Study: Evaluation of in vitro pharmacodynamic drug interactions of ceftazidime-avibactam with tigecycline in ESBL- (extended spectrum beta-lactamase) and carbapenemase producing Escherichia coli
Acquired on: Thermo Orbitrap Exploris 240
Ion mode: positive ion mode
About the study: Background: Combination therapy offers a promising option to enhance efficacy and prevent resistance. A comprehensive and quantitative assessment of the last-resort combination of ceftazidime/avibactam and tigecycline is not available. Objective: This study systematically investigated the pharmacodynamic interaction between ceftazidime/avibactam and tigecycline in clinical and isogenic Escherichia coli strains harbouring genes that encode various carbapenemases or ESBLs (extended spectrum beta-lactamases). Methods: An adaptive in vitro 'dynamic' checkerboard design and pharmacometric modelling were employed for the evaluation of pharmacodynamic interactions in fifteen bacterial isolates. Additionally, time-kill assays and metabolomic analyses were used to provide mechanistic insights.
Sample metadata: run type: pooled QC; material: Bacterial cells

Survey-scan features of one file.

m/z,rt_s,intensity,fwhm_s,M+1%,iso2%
257.1466,344,7.5e5,17,-,-
119.0831,344,6.4e5,14,-,-
488.3185,345,1.7e6,8,27,-
216.1358,345,1.3e6,8,-,-
358.1606,345,1.1e6,11,19,-
255.1583,345,1.0e6,8,16,-
454.2655,345,8.6e5,7,-,-
84.0806,347,5.9e5,35,-,-
377.1850,348,1.2e6,7,15,-
432.3004,348,5.9e5,8,-,-
228.1058,348,5.5e5,17,-,-
314.2184,349,3.9e6,9,16,-
577.2972,349,1.3e6,9,-,-
146.0599,349,5.7e5,9,-,-
70.0650,350,5.4e6,7,7,-
70.0637,350,4.7e6,5,8,-
118.0885,350,1.9e6,14,-,-
329.1492,350,1.4e6,12,25,-
150.0581,351,4.4e6,9,-,-
237.1233,351,4.4e6,9,13,-
546.3492,351,3.7e6,16,29,8
320.1635,351,5.7e5,9,-,-
431.2974,352,3.0e6,8,-,-
441.2340,352,2.1e6,18,27,-
329.1341,352,9.2e5,15,-,-
592.3332,352,8.4e5,9,46,-
578.3008,352,5.3e5,7,-,-
70.0638,352,4.1e6,9,9,-
215.1476,352,2.9e6,9,-,-
215.0955,352,2.6e6,5,13,-
215.1278,352,2.1e6,5,-,-
588.3596,352,2.0e6,7,27,-
356.1579,352,1.5e6,6,-,-
169.1334,352,1.5e6,7,15,-
340.1840,352,8.5e5,6,-,-
403.2548,352,6.0e5,10,-,-
104.0526,352,5.2e5,12,-,-
253.0947,353,7.2e5,6,-,-
370.1737,353,6.3e5,16,-,-
215.1455,354,6.1e6,10,-,-
374.2283,354,4.2e6,7,17,-
215.1812,354,2.0e6,5,12,-
603.3702,354,8.4e5,7,33,-
141.0657,355,2.4e6,7,-,-
288.1915,355,1.8e6,6,-,-
182.0811,355,1.5e6,10,12,-
215.0978,355,1.2e6,7,-,-
447.2236,355,8.8e5,8,-,-
512.2709,355,6.5e5,7,-,-
435.2001,355,5.9e5,10,-,-
324.1317,355,5.7e5,9,-,-
500.3075,356,3.1e6,7,27,-
502.3232,356,1.1e6,8,34,-
352.1866,356,7.5e5,7,-,-
500.2235,356,6.6e5,8,-,-
495.2810,357,2.7e6,6,27,-
566.3180,357,2.0e6,5,29,-
429.2705,357,1.8e6,11,23,-
574.3440,357,1.7e6,9,-,-
302.1497,357,1.7e6,7,14,-
559.3443,357,1.1e6,5,28,-
611.3753,357,1.1e6,12,41,-
630.3160,357,9.7e5,8,-,-
136.0756,357,9.2e5,6,-,-
427.2549,357,6.6e5,9,-,-
488.3075,358,3.6e6,6,26,-
274.1760,358,3.3e6,6,11,-
76.0756,358,2.4e6,9,-,-
157.0970,358,9.6e5,16,-,-
144.1018,358,9.4e5,6,-,-
617.3859,358,9.1e5,7,-,-
129.1021,358,8.3e5,14,-,-
273.1556,358,7.4e5,19,-,-
217.0971,358,6.1e5,6,-,-
554.3178,358,6.0e5,4,-,-
383.1923,358,5.9e5,7,-,-
61.0105,358,5.7e5,4,-,-
312.1316,358,5.6e5,7,-,-
152.0540,360,4.8e6,5,-,-
471.2810,360,4.7e6,21,25,6
131.1178,360,3.1e6,8,11,-
397.2444,360,2.2e6,15,21,-
72.0807,360,1.5e6,14,-,-
213.1598,360,5.8e5,9,-,-
357.2131,361,4.1e6,8,19,-
603.3163,361,1.1e6,6,20,-
344.1452,361,7.8e5,6,-,-
681.3842,361,7.4e5,8,47,-
473.2062,361,5.5e5,6,-,-
201.1233,362,5.7e6,8,11,-
578.3212,362,2.6e6,6,31,-
248.1106,362,1.6e6,6,-,-
248.1075,362,1.2e6,7,-,-
355.1611,362,8.4e5,6,-,-
61.7781,362,5.8e5,7,-,-
114.0912,362,5.4e5,8,-,-
706.3795,362,5.3e5,6,-,-
699.3407,363,5.5e6,7,34,8
173.1284,363,4.7e6,8,10,-
471.2923,363,1.8e6,7,26,17
